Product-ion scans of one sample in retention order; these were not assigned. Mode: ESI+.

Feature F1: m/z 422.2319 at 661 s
90.0552 | 999 / 221.0815 | 725 / 333.2067 | 566 / 404.2454 | 463 / 203.0699 | 421 / 315.1927 | 365 / 405.2345 | 212 / 207.0628 | 146 / 334.2068 | 143 / 222.0860 | 119 / 316.1964 | 89 / 181.0506 | 82 / 259.1241 | 77 / 217.0877 | 72 / 189.0561 | 66 / 334.2573 | 60 / 91.0577 | 57 / 204.0770 | 57 / 235.0956 | 54 / 351.2104 | 54 / 315.1385 | 48 / 182.0799 | 45

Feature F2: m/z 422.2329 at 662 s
221.0805 | 999 / 90.0551 | 979 / 404.2439 | 621 / 333.2089 | 458 / 315.1987 | 355 / 203.0692 | 288 / 207.0622 | 132 / 316.1918 | 117 / 259.1195 | 99 / 334.2058 | 97 / 405.2449 | 92 / 245.1119 | 86 / 222.0888 | 83 / 189.0556 | 82 / 69.0694 | 78 / 235.0850 | 73 / 273.1779 | 70 / 217.0863 | 68 / 181.0640 | 67 / 276.0836 | 63 / 231.0950 | 63 / 351.2146 | 63

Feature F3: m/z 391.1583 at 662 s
223.0958 | 999 / 222.0866 | 426 / 109.0639 | 370 / 95.0476 | 182 / 127.0747 | 175 / 221.0835 | 144 / 224.0994 | 139 / 313.1584 | 130 / 233.0859 | 128 / 81.0735 | 118 / 71.0508 | 115 / 137.0616 | 100 / 123.0440 | 95 / 294.1710 | 92 / 139.0728 | 91 / 359.1495 | 74 / 235.1229 | 70 / 141.0553 | 66 / 219.1367 | 60 / 235.0813 | 57 / 324.2460 | 57 / 220.1052 | 54

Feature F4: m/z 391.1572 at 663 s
223.0946 | 999 / 109.0660 | 427 / 222.0929 | 354 / 233.0848 | 208 / 127.0745 | 200 / 137.0596 | 163 / 359.1552 | 160 / 221.0761 | 154 / 81.0710 | 122 / 224.1043 | 120 / 95.0485 | 107 / 234.0812 | 90 / 236.0916 | 80 / 219.0617 | 77 / 231.1011 | 69 / 235.1027 | 69 / 191.1059 | 66 / 269.1464 | 65 / 286.1689 | 65 / 219.0999 | 63 / 245.0797 | 63 / 91.0540 | 62

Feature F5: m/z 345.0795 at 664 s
330.0718 | 999 / 331.0772 | 177 / 329.0672 | 58 / 169.0129 | 37 / 315.0428 | 25 / 168.0048 | 25

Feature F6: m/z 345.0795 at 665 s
330.0733 | 999 / 331.0765 | 160 / 329.0647 | 37 / 332.0843 | 24 / 315.0520 | 23

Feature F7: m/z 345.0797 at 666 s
330.0728 | 999 / 331.0754 | 163 / 329.0659 | 33 / 332.0766 | 25

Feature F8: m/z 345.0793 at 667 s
330.0734 | 999 / 331.0764 | 183 / 329.0645 | 35 / 332.0773 | 21

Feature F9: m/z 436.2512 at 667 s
86.0593 | 999 / 221.0813 | 877 / 104.0703 | 704 / 315.1969 | 314 / 87.0450 | 292 / 203.1771 | 229 / 333.2083 | 225 / 203.0717 | 204 / 181.0521 | 115 / 222.0847 | 102 / 207.0639 | 82 / 316.1960 | 78 / 418.2604 | 78 / 191.1805 | 70 / 259.1349 | 68 / 420.2531 | 59 / 235.0944 | 54 / 95.0904 | 53 / 249.1196 | 48 / 205.1911 | 48 / 163.0653 | 47 / 334.2089 | 47

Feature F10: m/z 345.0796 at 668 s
330.0732 | 999 / 331.0768 | 166 / 329.0652 | 36 / 332.0782 | 24

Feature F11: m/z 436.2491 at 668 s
221.0804 | 999 / 86.0593 | 969 / 104.0708 | 721 / 203.0692 | 334 / 87.0445 | 268 / 315.1927 | 267 / 333.2044 | 223 / 418.2595 | 203 / 207.0639 | 135 / 222.0827 | 130 / 181.0480 | 77 / 434.2483 | 70 / 334.2145 | 65 / 316.2010 | 56 / 189.0570 | 54 / 235.0977 | 53 / 203.1829 | 40 / 204.0719 | 40 / 69.0691 | 40 / 419.2681 | 38 / 177.0904 | 37 / 277.1442 | 37

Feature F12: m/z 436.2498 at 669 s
86.0598 | 999 / 221.0796 | 805 / 104.0697 | 627 / 203.0705 | 324 / 87.0439 | 283 / 315.1950 | 252 / 333.2058 | 203 / 418.2594 | 169 / 181.0486 | 124 / 222.0831 | 93 / 207.0609 | 91 / 69.0324 | 75 / 334.2093 | 57 / 235.1017 | 56 / 419.2613 | 56 / 204.0737 | 46 / 177.0910 | 43 / 231.1018 | 39 / 189.0520 | 32 / 105.0729 | 31 / 316.1992 | 29 / 203.1821 | 27

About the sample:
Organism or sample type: Eremophila complanata
MS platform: micrOTOF-Q II
Material: leaf extract
Phylogenetic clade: h14
Setting: eremean
Dataset: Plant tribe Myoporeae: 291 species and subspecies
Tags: Eremophila, Scrophulariaceae, Myoporeae, diterpenoid, serrulatane, viscidane
